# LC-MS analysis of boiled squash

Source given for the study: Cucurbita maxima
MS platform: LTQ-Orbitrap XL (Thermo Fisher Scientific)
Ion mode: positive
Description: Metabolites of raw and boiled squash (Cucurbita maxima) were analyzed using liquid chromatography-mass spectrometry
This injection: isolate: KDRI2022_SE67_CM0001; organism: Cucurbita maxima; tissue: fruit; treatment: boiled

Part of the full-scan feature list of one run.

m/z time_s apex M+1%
356.155 915 7.0e4 -
339.128 915 6.0e4 -
321.081 917 1.8e5 10
228.069 917 1.3e5 -
338.108 917 1.1e5 -
434.123 917 1.1e5 22
221.092 918 3.1e5 -
246.145 918 8.7e4 -
328.160 918 6.4e4 -
310.149 920 1.6e5 11
315.105 920 1.2e5 -
414.197 920 1.0e5 -
326.087 920 9.0e4 -
293.123 920 8.8e4 -
344.181 920 6.3e4 -
461.210 923 4.3e5 15
261.144 923 1.2e5 -
247.129 923 1.2e5 12
469.131 923 1.1e5 13
258.074 923 8.2e4 -
265.176 923 8.1e4 -
309.118 923 6.7e4 -
334.149 923 6.6e4 -
349.160 923 5.9e4 -
202.126 925 2.0e5 -
235.175 925 1.9e5 -
235.185 925 1.7e5 -
102.091 925 1.2e5 -
220.121 925 1.1e5 -
378.044 925 1.0e5 -
220.123 925 9.6e4 -
378.046 925 7.1e4 -
376.046 925 7.0e4 -
376.029 925 6.2e4 -
235.185 928 1.2e5 -
1147.758 930 9.3e4 -
396.151 931 1.5e5 -
277.118 931 1.5e5 14
318.155 935 1.6e5 13
307.102 935 8.9e4 -
